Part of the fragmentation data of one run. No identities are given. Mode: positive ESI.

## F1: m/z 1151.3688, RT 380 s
│ m/z (Th) │ height % │
│ 184.073 │ 100 │
│ 782.566 │ 36 │
│ 783.567 │ 21 │
│ 760.582 │ 20 │
│ 723.496 │ 16 │
│ 599.503 │ 11 │
│ 784.575 │ 9 │
│ 761.588 │ 9 │
│ 146.982 │ 8 │
│ 756.551 │ 8 │
│ 600.504 │ 7 │
│ 185.076 │ 6 │
│ 724.486 │ 5 │
│ 757.555 │ 5 │
│ 723.369 │ 5 │
│ 86.097 │ 4 │
│ 758.569 │ 4 │
│ 808.567 │ 3 │

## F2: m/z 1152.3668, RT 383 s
│ m/z (Th) │ height % │
│ 184.073 │ 100 │
│ 782.568 │ 40 │
│ 783.571 │ 27 │
│ 760.586 │ 21 │
│ 146.981 │ 16 │
│ 784.563 │ 14 │
│ 185.077 │ 12 │
│ 761.585 │ 11 │
│ 723.494 │ 10 │
│ 599.494 │ 8 │
│ 724.503 │ 8 │
│ 125.000 │ 6 │
│ 756.551 │ 5 │
│ 573.491 │ 5 │
│ 782.455 │ 5 │
│ 785.624 │ 5 │
│ 577.522 │ 5 │
│ 774.600 │ 5 │

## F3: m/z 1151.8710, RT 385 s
│ m/z (Th) │ height % │
│ 184.072 │ 100 │
│ 782.564 │ 29 │
│ 760.581 │ 20 │
│ 146.982 │ 18 │
│ 783.562 │ 15 │
│ 723.493 │ 12 │
│ 599.501 │ 9 │
│ 724.494 │ 9 │
│ 761.578 │ 8 │
│ 185.075 │ 8 │
│ 600.509 │ 7 │
│ 784.572 │ 6 │
│ 762.599 │ 5 │
│ 599.449 │ 4 │
│ 725.492 │ 4 │
│ 577.513 │ 4 │
│ 601.520 │ 4 │
│ 98.985 │ 4 │

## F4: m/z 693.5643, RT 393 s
│ m/z (Th) │ height % │
│ 184.073 │ 100 │
│ 693.562 │ 62 │
│ 353.273 │ 18 │
│ 185.077 │ 7 │
│ 164.013 │ 6 │
│ 86.100 │ 6 │
│ 145.105 │ 6 │
│ 157.125 │ 6 │
│ 115.070 │ 5 │
│ 299.266 │ 5 │
│ 144.107 │ 5 │
│ 341.160 │ 5 │
│ 413.299 │ 5 │
│ 510.494 │ 5 │
│ 117.091 │ 5 │
│ 221.186 │ 5 │
│ 337.254 │ 5 │
│ 363.229 │ 5 │

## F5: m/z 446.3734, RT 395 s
│ m/z (Th) │ height % │
│ 165.091 │ 100 │
│ 164.083 │ 40 │
│ 428.364 │ 34 │
│ 166.094 │ 15 │
│ 429.367 │ 15 │
│ 205.120 │ 14 │
│ 191.106 │ 8 │
│ 177.092 │ 7 │
│ 189.092 │ 5 │
│ 136.088 │ 5 │
│ 175.110 │ 5 │
│ 206.125 │ 4 │
│ 149.094 │ 4 │
│ 231.135 │ 4 │
│ 138.103 │ 4 │
│ 203.146 │ 4 │
│ 163.113 │ 3 │
│ 430.370 │ 3 │

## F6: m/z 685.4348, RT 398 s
│ m/z (Th) │ height % │
│ 685.434 │ 100 │
│ 282.274 │ 31 │
│ 184.072 │ 13 │
│ 264.272 │ 12 │
│ 667.632 │ 10 │
│ 301.295 │ 10 │
│ 239.174 │ 8 │
│ 245.126 │ 8 │
│ 292.310 │ 8 │
│ 609.380 │ 8 │
│ 141.124 │ 7 │
│ 265.267 │ 7 │
│ 367.286 │ 7 │
│ 266.253 │ 7 │
│ 283.282 │ 7 │
│ 326.282 │ 7 │
│ 209.112 │ 7 │
│ 257.245 │ 7 │

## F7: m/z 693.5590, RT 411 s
│ m/z (Th) │ height % │
│ 693.563 │ 100 │
│ 184.074 │ 41 │
│ 691.491 │ 8 │
│ 258.178 │ 7 │
│ 195.120 │ 7 │
│ 690.248 │ 6 │
│ 163.142 │ 6 │
│ 394.249 │ 6 │
│ 352.729 │ 6 │
│ 127.076 │ 6 │
│ 250.074 │ 6 │
│ 260.185 │ 6 │
│ 563.260 │ 6 │
│ 601.561 │ 6 │
│ 678.511 │ 6 │
│ 411.354 │ 5 │
│ 503.294 │ 5 │
│ 166.096 │ 5 │

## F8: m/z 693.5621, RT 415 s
│ m/z (Th) │ height % │
│ 693.562 │ 100 │
│ 184.073 │ 33 │
│ 353.264 │ 9 │
│ 292.303 │ 8 │
│ 86.097 │ 7 │
│ 124.998 │ 7 │
│ 110.103 │ 6 │
│ 163.096 │ 6 │
│ 115.036 │ 6 │
│ 550.501 │ 6 │
│ 264.270 │ 5 │
│ 496.349 │ 5 │
│ 354.273 │ 5 │
│ 480.310 │ 5 │
│ 149.141 │ 5 │
│ 307.199 │ 5 │
│ 309.275 │ 5 │
│ 109.098 │ 4 │

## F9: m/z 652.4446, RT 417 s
│ m/z (Th) │ height % │
│ 218.155 │ 100 │
│ 435.301 │ 90 │
│ 436.304 │ 25 │
│ 219.159 │ 21 │
│ 264.268 │ 20 │
│ 282.282 │ 17 │
│ 265.274 │ 10 │
│ 190.118 │ 9 │
│ 509.461 │ 9 │
│ 300.292 │ 8 │
│ 142.158 │ 8 │
│ 252.266 │ 7 │
│ 266.251 │ 7 │
│ 218.127 │ 7 │
│ 354.367 │ 7 │
│ 636.614 │ 7 │
│ 314.281 │ 7 │
│ 95.083 │ 7 │

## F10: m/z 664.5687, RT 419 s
│ m/z (Th) │ height % │
│ 664.562 │ 100 │
│ 250.254 │ 26 │
│ 495.274 │ 26 │
│ 415.236 │ 23 │
│ 600.569 │ 22 │
│ 445.289 │ 17 │
│ 439.197 │ 15 │
│ 416.240 │ 11 │
│ 601.578 │ 11 │
│ 607.390 │ 11 │
│ 184.075 │ 10 │
│ 278.280 │ 10 │
│ 523.452 │ 10 │
│ 175.131 │ 9 │
│ 251.250 │ 9 │
│ 282.258 │ 9 │
│ 496.273 │ 9 │
│ 109.100 │ 9 │

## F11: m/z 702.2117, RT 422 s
│ m/z (Th) │ height % │
│ 184.074 │ 100 │
│ 355.069 │ 88 │
│ 359.029 │ 55 │
│ 223.065 │ 33 │
│ 167.057 │ 33 │
│ 299.062 │ 27 │
│ 357.070 │ 27 │
│ 225.044 │ 27 │
│ 303.017 │ 23 │
│ 300.060 │ 22 │
│ 360.028 │ 19 │
│ 356.070 │ 19 │
│ 266.996 │ 17 │
│ 281.053 │ 17 │
│ 149.043 │ 15 │
│ 373.077 │ 15 │
│ 285.007 │ 14 │
│ 430.084 │ 13 │

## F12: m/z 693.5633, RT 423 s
│ m/z (Th) │ height % │
│ 693.564 │ 100 │
│ 353.264 │ 14 │
│ 184.073 │ 14 │
│ 691.564 │ 12 │
│ 511.260 │ 9 │
│ 601.511 │ 8 │
│ 239.229 │ 8 │
│ 280.295 │ 8 │
│ 281.248 │ 7 │
│ 549.497 │ 7 │
│ 690.588 │ 7 │
│ 473.821 │ 7 │
│ 175.140 │ 7 │
│ 465.328 │ 7 │
│ 121.105 │ 7 │
│ 185.075 │ 7 │
│ 240.238 │ 7 │
│ 225.220 │ 6 │

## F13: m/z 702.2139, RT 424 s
│ m/z (Th) │ height % │
│ 184.074 │ 100 │
│ 299.061 │ 35 │
│ 359.028 │ 33 │
│ 223.063 │ 25 │
│ 645.367 │ 23 │
│ 563.505 │ 22 │
│ 285.008 │ 19 │
│ 373.083 │ 18 │
│ 286.006 │ 17 │
│ 361.026 │ 16 │
│ 355.071 │ 15 │
│ 185.074 │ 15 │
│ 264.268 │ 15 │
│ 281.050 │ 14 │
│ 700.506 │ 14 │
│ 646.375 │ 13 │
│ 429.085 │ 13 │
│ 147.067 │ 11 │

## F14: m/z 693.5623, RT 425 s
│ m/z (Th) │ height % │
│ 693.563 │ 100 │
│ 184.073 │ 29 │
│ 353.268 │ 11 │
│ 354.260 │ 9 │
│ 292.303 │ 7 │
│ 567.323 │ 6 │
│ 314.273 │ 5 │
│ 294.333 │ 4 │
│ 628.590 │ 4 │
│ 283.262 │ 4 │
│ 459.031 │ 4 │
│ 623.538 │ 4 │
│ 691.574 │ 4 │
│ 168.104 │ 4 │
│ 175.139 │ 4 │
│ 247.020 │ 4 │
│ 254.252 │ 4 │
│ 261.221 │ 4 │

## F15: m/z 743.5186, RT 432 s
│ m/z (Th) │ height % │
│ 184.074 │ 100 │
│ 185.076 │ 21 │
│ 563.375 │ 19 │
│ 740.556 │ 17 │
│ 679.461 │ 16 │
│ 389.254 │ 15 │
│ 117.093 │ 14 │
│ 175.133 │ 14 │
│ 124.998 │ 12 │
│ 496.329 │ 11 │
│ 621.410 │ 11 │
│ 741.554 │ 11 │
│ 409.267 │ 10 │
│ 737.506 │ 10 │
│ 601.520 │ 10 │
│ 291.206 │ 10 │
│ 380.264 │ 9 │
│ 371.215 │ 9 │

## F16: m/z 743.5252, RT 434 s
│ m/z (Th) │ height % │
│ 184.072 │ 100 │
│ 117.092 │ 30 │
│ 175.134 │ 22 │
│ 680.450 │ 22 │
│ 447.295 │ 20 │
│ 273.186 │ 18 │
│ 740.563 │ 17 │
│ 313.196 │ 16 │
│ 185.068 │ 13 │
│ 621.418 │ 13 │
│ 284.277 │ 13 │
│ 612.456 │ 12 │
│ 597.383 │ 12 │
│ 389.252 │ 11 │
│ 676.576 │ 11 │
│ 525.352 │ 11 │
│ 739.529 │ 11 │
│ 429.281 │ 11 │

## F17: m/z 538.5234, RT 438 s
│ m/z (Th) │ height % │
│ 264.269 │ 100 │
│ 282.278 │ 78 │
│ 283.282 │ 27 │
│ 265.271 │ 23 │
│ 252.267 │ 13 │
│ 281.296 │ 13 │
│ 299.305 │ 9 │
│ 497.285 │ 7 │
│ 236.236 │ 7 │
│ 300.293 │ 6 │
│ 163.132 │ 5 │
│ 536.530 │ 5 │
│ 536.611 │ 5 │
│ 95.086 │ 5 │
│ 98.112 │ 5 │
│ 310.314 │ 5 │
│ 255.256 │ 5 │
│ 284.271 │ 5 │

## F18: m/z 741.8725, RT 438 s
│ m/z (Th) │ height % │
│ 184.075 │ 100 │
│ 738.552 │ 42 │
│ 117.091 │ 41 │
│ 739.554 │ 31 │
│ 157.121 │ 26 │
│ 447.290 │ 21 │
│ 389.244 │ 21 │
│ 738.431 │ 21 │
│ 563.368 │ 20 │
│ 505.339 │ 20 │
│ 101.097 │ 19 │
│ 244.165 │ 18 │
│ 554.882 │ 17 │
│ 313.202 │ 16 │
│ 737.503 │ 16 │
│ 554.368 │ 16 │
│ 233.175 │ 16 │
│ 448.301 │ 16 │

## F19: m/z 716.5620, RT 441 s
│ m/z (Th) │ height % │
│ 264.269 │ 100 │
│ 184.074 │ 48 │
│ 265.273 │ 35 │
│ 650.561 │ 14 │
│ 282.287 │ 14 │
│ 575.507 │ 10 │
│ 518.494 │ 9 │
│ 252.268 │ 9 │
│ 497.313 │ 8 │
│ 506.483 │ 8 │
│ 576.506 │ 8 │
│ 465.272 │ 8 │
│ 520.500 │ 8 │
│ 599.351 │ 8 │
│ 298.285 │ 7 │
│ 519.493 │ 7 │
│ 538.512 │ 7 │
│ 655.431 │ 7 │

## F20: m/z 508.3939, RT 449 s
│ m/z (Th) │ height % │
│ 106.065 │ 100 │
│ 254.289 │ 12 │
│ 254.260 │ 11 │
│ 506.473 │ 10 │
│ 492.502 │ 10 │
│ 107.067 │ 10 │
│ 493.386 │ 9 │
│ 268.314 │ 8 │
│ 508.391 │ 8 │
│ 111.083 │ 8 │
│ 381.362 │ 8 │
│ 270.245 │ 8 │
│ 506.339 │ 7 │
│ 239.245 │ 7 │
│ 207.103 │ 6 │
│ 505.339 │ 5 │

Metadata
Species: Mus musculus
Acquired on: impact
This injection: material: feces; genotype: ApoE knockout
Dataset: ApoE-Knockout Mice Hypoxia Antibiotics
Repository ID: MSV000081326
